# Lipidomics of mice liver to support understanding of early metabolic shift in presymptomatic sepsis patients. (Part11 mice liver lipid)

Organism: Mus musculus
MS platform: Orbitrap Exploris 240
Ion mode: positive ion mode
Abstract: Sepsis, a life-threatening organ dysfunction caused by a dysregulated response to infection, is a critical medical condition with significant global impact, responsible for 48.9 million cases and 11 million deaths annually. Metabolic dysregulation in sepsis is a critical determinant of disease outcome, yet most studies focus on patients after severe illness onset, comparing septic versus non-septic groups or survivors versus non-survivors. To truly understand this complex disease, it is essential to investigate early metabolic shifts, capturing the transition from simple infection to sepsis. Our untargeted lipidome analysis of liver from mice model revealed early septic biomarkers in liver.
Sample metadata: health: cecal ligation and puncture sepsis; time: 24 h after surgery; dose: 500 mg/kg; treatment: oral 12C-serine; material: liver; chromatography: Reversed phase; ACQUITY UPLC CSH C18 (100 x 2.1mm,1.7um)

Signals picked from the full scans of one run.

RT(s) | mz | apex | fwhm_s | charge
809 | 1125.034 | 2.5e5 | 5 | -
809 | 1113.225 | 2.2e5 | 4 | -
809 | 921.019 | 1.9e5 | 4 | 3
809 | 1136.440 | 1.8e5 | 5 | -
809 | 792.021 | 1.7e5 | 5 | -
809 | 808.607 | 1.6e5 | 5 | -
809 | 1387.023 | 1.6e5 | 3 | 2
809 | 1113.827 | 1.6e5 | 4 | -
809 | 1040.299 | 1.6e5 | 3 | -
809 | 1125.234 | 1.5e5 | 5 | -
809 | 800.598 | 1.5e5 | 7 | -
809 | 653.655 | 1.4e5 | 3 | -
809 | 1358.504 | 1.4e5 | 4 | -
809 | 792.166 | 1.3e5 | 4 | -
809 | 949.874 | 1.3e5 | 5 | 3
809 | 936.569 | 1.2e5 | 7 | -
810 | 576.535 | 4.8e5 | 8 | -
810 | 984.236 | 2.8e5 | 5 | -
810 | 1113.625 | 2.5e5 | 5 | -
810 | 1113.425 | 2.4e5 | 5 | -
810 | 783.730 | 2.4e5 | 2 | -
810 | 1101.615 | 2.2e5 | 4 | -
810 | 1148.652 | 2.1e5 | 4 | -
810 | 850.670 | 2.0e5 | 6 | -
810 | 1124.833 | 1.9e5 | 4 | -
810 | 940.365 | 1.9e5 | 4 | 3
810 | 1041.298 | 1.7e5 | 3 | -
810 | 930.692 | 1.7e5 | 3 | 3
810 | 1124.631 | 1.4e5 | 6 | -
810 | 1416.296 | 1.3e5 | 4 | -
810 | 1401.784 | 1.3e5 | 3 | -
810 | 1136.640 | 3.3e5 | 3 | -
810 | 1136.841 | 1.8e5 | 4 | -
810 | 800.456 | 1.7e5 | 3 | -
810 | 1137.042 | 1.6e5 | 3 | -
810 | 959.882 | 1.6e5 | 3 | 3
810 | 816.896 | 1.4e5 | 5 | -
810 | 1136.245 | 1.3e5 | 5 | 1
810 | 356.909 | 1.3e5 | 8 | -
810 | 1147.847 | 1.2e5 | 4 | 1
811 | 569.433 | 7.2e5 | 9 | 1
811 | 824.653 | 4.7e5 | 5 | -
811 | 1159.857 | 3.1e5 | 3 | -
811 | 969.733 | 2.8e5 | 7 | -
811 | 979.228 | 2.6e5 | 3 | -
811 | 808.891 | 1.6e5 | 5 | -
811 | 475.414 | 1.6e5 | 10 | -
811 | 825.475 | 1.5e5 | 6 | -
811 | 447.346 | 1.4e5 | 9 | -
811 | 731.544 | 1.4e5 | 5 | -
811 | 825.188 | 1.4e5 | 3 | -
811 | 835.620 | 1.3e5 | 5 | -
811 | 620.598 | 1.3e5 | 5 | -
811 | 950.038 | 1.2e5 | 5 | 3
811 | 591.554 | 1.2e5 | 6 | -
811 | 304.896 | 1.1e5 | 7 | -
812 | 924.270 | 2.9e5 | 3 | 1
812 | 969.387 | 2.3e5 | 3 | -
812 | 625.560 | 2.2e5 | 9 | -
812 | 979.061 | 1.9e5 | 3 | 2
812 | 728.620 | 1.7e5 | 3 | -
812 | 998.575 | 1.5e5 | 3 | -
812 | 1160.060 | 1.5e5 | 3 | -
812 | 959.714 | 1.4e5 | 4 | 3
812 | 418.880 | 1.4e5 | 10 | -
812 | 1020.845 | 1.3e5 | 7 | 1
812 | 1160.259 | 1.3e5 | 3 | -
812 | 782.082 | 1.1e5 | 7 | -
812 | 691.528 | 1.3e6 | 4 | 1
812 | 686.572 | 1.2e6 | 4 | 1
812 | 707.501 | 7.7e5 | 4 | -
812 | 523.451 | 4.3e5 | 5 | 1
812 | 714.603 | 3.2e5 | 3 | 1
812 | 586.520 | 2.8e5 | 3 | 1
812 | 600.537 | 2.1e5 | 3 | -
812 | 541.462 | 2.1e5 | 3 | 1
812 | 1194.684 | 2.1e5 | 3 | -
812 | 1206.091 | 1.8e5 | 3 | -
812 | 1171.668 | 1.7e5 | 4 | -
812 | 1159.658 | 1.6e5 | 7 | -
812 | 817.040 | 1.5e5 | 5 | -
812 | 687.445 | 1.3e5 | 9 | -
813 | 614.551 | 6.6e5 | 4 | 1
813 | 563.443 | 5.9e5 | 4 | 1
813 | 988.734 | 2.3e5 | 5 | 3
813 | 579.417 | 2.1e5 | 3 | -
813 | 577.539 | 2.1e5 | 8 | -
813 | 224.956 | 1.5e5 | 7 | -
813 | 1206.291 | 1.4e5 | 3 | -
813 | 730.575 | 1.3e5 | 3 | -
813 | 1183.078 | 1.2e5 | 3 | -
813 | 267.211 | 1.1e5 | 3 | -
814 | 1194.485 | 1.5e5 | 3 | -
814 | 655.527 | 4.1e5 | 3 | -
814 | 671.501 | 3.1e5 | 3 | -
814 | 245.100 | 1.5e5 | 11 | -
814 | 331.248 | 1.3e5 | 10 | -
815 | 693.541 | 6.3e5 | 3 | -
815 | 650.571 | 3.5e5 | 3 | -
815 | 632.597 | 3.1e5 | 3 | -
